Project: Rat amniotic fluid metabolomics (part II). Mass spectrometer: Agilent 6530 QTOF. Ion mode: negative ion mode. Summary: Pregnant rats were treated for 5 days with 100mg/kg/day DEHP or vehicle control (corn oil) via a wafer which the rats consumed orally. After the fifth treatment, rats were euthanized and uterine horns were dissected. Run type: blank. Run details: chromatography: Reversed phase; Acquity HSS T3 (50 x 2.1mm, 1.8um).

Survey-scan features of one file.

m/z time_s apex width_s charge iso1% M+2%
306.912 1266 1.6e3 5 - - -
297.206 1267 3.6e3 10 - - -
625.357 1267 2.0e3 9 1 39 -
331.190 1267 3.1e3 5 1 19 -
310.930 1267 2.5e3 72 - - -
225.066 1267 1.9e3 34 - - -
405.239 1268 1.6e3 5 - - -
269.212 1268 5.0e3 9 1 22 -
473.300 1268 1.8e3 8 1 40 -
334.901 1270 8.0e3 5 1 15 50
290.911 1270 1.9e3 5 - - -
313.237 1270 1.7e3 4 - - -
332.905 1271 6.7e3 5 1 16 -
353.227 1271 1.7e3 3 1 22 -
574.326 1271 1.6e3 5 1 43 52
584.357 1272 9.7e3 4 1 32 7
333.207 1272 4.5e3 4 1 21 -
351.230 1272 3.5e3 4 - - -
383.244 1272 2.9e3 3 - - -
307.188 1272 1.8e3 5 - - -
293.211 1273 2.0e3 9 - - -
146.930 1274 1.6e3 36 - - -
317.212 1275 7.0e3 5 1 26 -
389.269 1275 6.5e3 4 1 24 21
514.271 1275 1.9e3 18 - - -
607.347 1275 1.7e3 4 - - -
629.352 1275 2.0e3 4 - - -
166.925 1275 1.6e3 4 - - -
269.211 1276 4.2e3 4 1 25 -
351.250 1276 2.0e3 4 - - -
495.302 1276 1.5e3 3 - - -
395.200 1276 1.8e3 4 - - -
146.926 1276 1.7e3 5 - - -
297.203 1277 2.1e3 3 - - -
560.300 1277 1.5e3 4 - - -
283.263 1277 1.7e3 34 - - -
377.212 1278 2.7e3 7 - - -
431.313 1278 1.7e3 4 1 44 -
327.111 1278 1.7e3 4 - - -
391.281 1278 1.7e3 9 - - -
197.154 1278 4.9e3 4 1 14 -
146.929 1278 1.4e3 4 - - -
580.287 1279 5.1e3 4 1 27 -
255.232 1279 2.4e3 5 1 16 -
584.232 1279 1.5e3 4 - - -
502.272 1279 8.2e3 4 1 25 38
642.259 1279 1.7e3 4 1 38 -
570.260 1279 1.6e3 4 1 34 -
536.298 1280 2.8e3 14 1 39 -
556.331 1280 3.1e3 14 - - -
337.236 1280 2.3e3 3 - - -
267.196 1281 8.3e3 4 1 20 -
669.277 1281 2.7e3 7 1 37 -
339.216 1282 2.3e3 5 1 23 -
658.360 1282 4.7e3 4 1 45 -
367.247 1282 2.7e3 7 - - -
166.925 1282 1.4e3 5 - - -
455.248 1283 7.5e3 18 1 29 -
611.379 1283 2.3e3 12 1 43 -
331.194 1283 1.5e3 7 - - -
315.164 1284 4.6e3 4 1 16 -
445.261 1284 3.2e3 4 1 36 -
315.252 1284 1.9e3 4 - - -
534.255 1284 1.9e3 41 - - -
255.630 1284 2.2e3 25 2 35 -
266.151 1286 2.2e3 19 - - -
299.221 1286 3.5e3 6 1 23 25
385.201 1286 1.8e3 2 - - -
248.961 1286 1.6e3 6 - - -
166.924 1287 1.5e3 15 - - -
514.272 1288 1.7e3 7 - - -
232.915 1288 1.6e3 23 - - -
475.326 1288 4.6e3 3 1 35 25
435.302 1288 1.5e3 3 - - -
269.212 1289 6.1e3 4 1 20 -
110.976 1289 2.6e3 364 - - -
485.311 1289 2.0e3 22 1 44 -
293.212 1290 6.8e3 6 1 21 -
309.206 1290 9.5e3 4 1 20 -
425.186 1290 4.2e3 4 1 31 -
281.248 1290 2.4e3 4 - - -
493.179 1290 2.1e3 4 - - -
470.348 1290 1.9e3 3 - - -
414.128 1290 1.4e3 4 - - -
331.203 1291 1.0e4 3 1 23 51
479.337 1291 6.6e3 3 1 32 -
581.242 1291 4.6e3 6 1 41 17
353.188 1291 4.4e3 4 1 20 -
643.289 1291 3.9e3 3 - - -
395.156 1291 2.9e3 3 - - -
431.204 1291 2.5e3 4 - - -
420.093 1291 1.9e3 3 - - -
378.152 1291 1.6e3 4 - - -
405.262 1291 3.5e3 4 1 30 -
431.312 1291 1.7e3 3 - - -
651.377 1292 2.2e3 4 1 40 -
376.222 1292 1.5e3 13 - - -
319.228 1292 7.2e3 4 - - -
659.146 1292 4.9e3 4 1 53 20
119.908 1292 2.6e3 110 - - -
762.528 1293 2.4e3 5 1 48 -
529.208 1293 2.2e3 8 1 31 -
552.289 1293 1.8e3 7 - - -
562.315 1293 1.1e4 7 1 32 9
527.194 1293 9.7e3 4 1 36 -
163.897 1293 3.3e3 91 - - -
563.174 1293 1.6e3 3 1 39 61
452.279 1294 5.4e3 4 1 29 -
129.937 1294 4.5e3 22 - - -
974.525 1294 2.1e3 4 1 54 -
638.246 1294 1.7e3 4 - - -
660.223 1294 1.5e3 3 - - -
223.170 1294 1.5e3 4 - - -
584.229 1294 8.0e3 4 1 39 -
642.255 1294 7.0e3 4 1 50 -
598.245 1294 6.2e3 4 1 42 13
570.258 1294 5.9e3 4 1 29 35
648.273 1294 4.9e3 4 - - -
969.571 1294 4.2e3 3 1 61 50
914.576 1294 3.9e3 3 1 53 20
710.244 1294 3.3e3 4 1 41 -
469.261 1294 2.0e3 3 - - -
632.232 1294 2.0e3 4 1 34 54
778.232 1294 1.9e3 4 1 31 -
764.456 1294 1.8e3 4 1 46 -
716.262 1294 1.8e3 4 - - -
283.261 1294 1.8e3 24 1 30 -
283.109 1295 7.6e3 4 1 23 -
173.926 1295 4.5e3 12 - - -
477.349 1295 1.9e3 3 - - -
474.262 1295 2.7e3 5 - - -
435.309 1296 4.0e3 4 1 33 -
576.286 1296 3.3e3 4 1 39 41
424.248 1296 3.1e3 4 - - -
858.583 1296 2.8e3 3 1 53 -
317.213 1296 2.2e3 4 - - -
654.300 1296 1.6e3 3 - - -
475.291 1297 2.4e3 5 1 28 -
501.306 1297 1.6e3 8 - - -
459.273 1297 6.8e3 4 1 33 -
427.262 1297 6.4e3 4 1 30 40
521.245 1297 2.9e3 4 - - -
293.212 1297 2.8e3 4 - - -
783.578 1297 2.5e3 3 - - -
778.521 1297 2.2e3 7 1 44 -
589.231 1297 1.5e3 3 - - -
334.208 1298 2.8e3 4 - - -
524.297 1298 2.1e3 4 - - -
395.176 1298 3.1e3 4 - - -
524.301 1298 2.1e3 4 - - -
401.193 1298 1.9e3 5 - - -
463.162 1298 1.6e3 4 - - -
433.129 1298 1.5e3 4 - - -
498.264 1299 6.4e3 3 - - -
804.539 1299 2.9e3 3 1 59 23
485.317 1299 1.6e3 4 - - -
528.284 1299 9.5e3 4 1 29 38
606.303 1299 4.6e3 5 - - -
455.333 1299 2.7e3 5 - - -
668.275 1299 1.5e3 5 1 36 -
611.379 1300 3.4e3 5 1 37 -
563.173 1300 2.8e3 4 - - -
556.325 1300 2.2e3 5 - - -
353.128 1300 1.9e3 2 - - -
497.322 1300 1.6e3 7 - - -
352.098 1300 1.5e3 3 - - -
118.927 1300 1.5e3 48 - - -
527.196 1300 9.3e3 3 1 35 -
323.222 1300 5.2e3 9 - - -
323.097 1300 1.6e3 2 - - -
565.169 1300 1.5e3 4 - - -
481.350 1301 1.8e3 4 - - -
451.302 1301 2.5e3 5 1 38 -
526.313 1301 1.5e3 4 - - -
512.274 1302 1.0e4 10 - - -
321.238 1302 3.1e3 8 - - -
450.264 1302 2.5e3 2 - - -
134.893 1302 6.2e3 87 - - -
247.170 1302 3.1e3 6 - - -
479.336 1303 5.0e3 9 - - -
783.577 1303 5.8e3 3 1 54 -
521.245 1303 4.3e3 3 1 44 -
117.929 1303 3.6e3 69 - - -
102.933 1303 1.9e3 5 - - -
607.341 1303 1.9e3 3 - - -
805.559 1303 1.5e3 3 1 59 -
908.602 1304 5.5e3 3 1 62 -
555.300 1304 1.5e3 5 - - -
630.302 1304 5.7e3 6 1 37 -
211.170 1304 4.2e3 4 - - -
634.247 1304 3.0e3 6 1 37 -
620.276 1304 1.7e3 5 - - -
692.272 1304 1.5e3 7 - - -
495.297 1304 1.4e3 7 - - -
335.221 1305 3.0e3 19 - - -
932.602 1305 2.8e3 3 1 67 -
467.295 1305 2.3e3 2 - - -
407.274 1305 2.3e3 6 - - -
409.294 1305 2.0e3 3 - - -
648.260 1305 1.9e3 6 1 51 -
